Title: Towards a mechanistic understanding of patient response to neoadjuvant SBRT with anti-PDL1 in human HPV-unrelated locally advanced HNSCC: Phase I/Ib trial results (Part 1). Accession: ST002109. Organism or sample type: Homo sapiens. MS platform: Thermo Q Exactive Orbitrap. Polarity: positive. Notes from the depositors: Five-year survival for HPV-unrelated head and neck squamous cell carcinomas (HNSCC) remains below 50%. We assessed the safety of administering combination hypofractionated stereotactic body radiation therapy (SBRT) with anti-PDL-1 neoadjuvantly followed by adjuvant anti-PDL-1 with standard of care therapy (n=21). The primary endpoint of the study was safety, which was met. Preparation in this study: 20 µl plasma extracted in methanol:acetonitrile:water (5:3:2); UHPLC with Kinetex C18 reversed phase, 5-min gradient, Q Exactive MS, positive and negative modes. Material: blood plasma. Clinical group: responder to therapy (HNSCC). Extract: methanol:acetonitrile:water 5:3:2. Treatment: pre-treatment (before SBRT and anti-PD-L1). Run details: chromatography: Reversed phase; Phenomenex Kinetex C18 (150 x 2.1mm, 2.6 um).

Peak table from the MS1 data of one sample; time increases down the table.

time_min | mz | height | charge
1.47 | 154.967 | 2.2e4 | -
1.47 | 213.148 | 2.2e4 | -
1.47 | 197.117 | 1.9e4 | -
1.47 | 119.086 | 1.9e4 | -
1.47 | 180.102 | 1.8e4 | -
1.48 | 584.205 | 4.0e4 | -
1.48 | 253.216 | 2.7e4 | -
1.48 | 658.225 | 2.7e4 | -
1.48 | 138.066 | 2.6e4 | -
1.48 | 237.086 | 1.7e4 | -
1.49 | 99.014 | 2.6e4 | -
1.49 | 113.108 | 2.5e4 | -
1.49 | 153.055 | 2.1e4 | -
1.49 | 100.033 | 4.0e4 | -
1.49 | 241.179 | 2.1e4 | -
1.49 | 121.040 | 2.1e4 | -
1.49 | 594.157 | 1.9e4 | -
1.49 | 73.029 | 1.8e4 | -
1.51 | 510.862 | 6.7e4 | -
1.51 | 143.081 | 2.2e4 | -
1.51 | 611.164 | 2.0e4 | -
1.51 | 125.043 | 1.9e4 | -
1.51 | 115.029 | 2.5e4 | -
1.52 | 99.513 | 6.9e4 | -
1.52 | 113.096 | 2.0e4 | -
1.53 | 294.101 | 2.1e4 | -
1.53 | 90.508 | 2.0e4 | -
1.53 | 82.015 | 2.0e4 | -
1.53 | 157.083 | 6.8e4 | -
1.53 | 165.091 | 2.4e4 | -
1.53 | 90.977 | 2.3e4 | -
1.53 | 158.986 | 2.2e4 | -
1.53 | 129.091 | 2.2e4 | -
1.53 | 204.123 | 2.1e4 | -
1.53 | 154.123 | 2.0e4 | -
1.53 | 237.087 | 1.6e4 | -
1.54 | 221.005 | 2.7e4 | -
1.54 | 128.062 | 2.6e4 | -
1.54 | 220.118 | 1.8e4 | -
1.56 | 205.107 | 1.9e4 | -
1.57 | 380.010 | 3.3e4 | -
1.57 | 119.086 | 2.1e4 | -
1.57 | 362.983 | 3.3e4 | -
1.57 | 225.185 | 2.8e4 | -
1.57 | 595.135 | 2.4e4 | -
1.57 | 163.112 | 2.1e4 | -
1.58 | 143.081 | 2.3e4 | -
1.58 | 130.123 | 2.2e4 | -
1.58 | 137.071 | 2.0e4 | -
1.59 | 221.005 | 2.5e4 | -
1.59 | 256.235 | 1.9e4 | -
1.60 | 331.284 | 2.2e4 | -
1.60 | 107.071 | 2.1e4 | -
1.61 | 171.076 | 2.3e4 | -
1.61 | 80.026 | 1.8e4 | -
1.62 | 505.907 | 3.5e5 | 1
1.62 | 279.159 | 2.9e5 | -
1.62 | 555.176 | 2.2e5 | -
1.62 | 139.982 | 1.9e5 | -
1.62 | 315.093 | 7.1e4 | -
1.62 | 148.977 | 6.7e4 | -
1.62 | 658.740 | 5.8e4 | -
1.62 | 703.213 | 5.5e4 | 1
1.62 | 130.967 | 4.6e4 | -
1.62 | 101.035 | 3.6e4 | -
1.62 | 674.757 | 3.6e4 | -
1.62 | 538.147 | 3.6e4 | -
1.62 | 141.055 | 3.5e4 | -
1.62 | 294.101 | 3.0e4 | -
1.62 | 141.983 | 3.0e4 | -
1.62 | 309.130 | 2.8e4 | -
1.62 | 657.225 | 2.8e4 | -
1.62 | 109.522 | 2.6e4 | -
1.62 | 703.824 | 2.5e4 | -
1.62 | 119.086 | 2.1e4 | -
1.62 | 223.169 | 2.1e4 | -
1.62 | 406.138 | 2.1e4 | -
1.63 | 176.972 | 1.0e5 | -
1.63 | 714.702 | 5.2e4 | -
1.63 | 332.119 | 5.2e4 | -
1.63 | 167.977 | 3.7e4 | -
1.63 | 392.394 | 3.3e4 | -
1.63 | 152.995 | 3.2e4 | -
1.63 | 674.713 | 3.0e4 | -
1.63 | 90.508 | 3.0e4 | -
1.63 | 482.153 | 2.8e4 | -
1.63 | 658.224 | 2.4e4 | -
1.63 | 215.164 | 2.3e4 | -
1.63 | 142.123 | 1.9e4 | -
1.64 | 94.066 | 2.9e4 | -
1.64 | 204.967 | 2.1e4 | -
1.64 | 186.956 | 1.5e5 | -
1.64 | 128.951 | 1.0e5 | -
1.64 | 140.071 | 6.3e4 | -
1.64 | 87.100 | 3.0e4 | -
1.64 | 156.966 | 2.9e4 | -
1.64 | 828.784 | 2.6e4 | -
1.64 | 227.022 | 2.4e4 | -
1.64 | 194.081 | 2.4e4 | -
1.64 | 509.188 | 2.3e4 | -
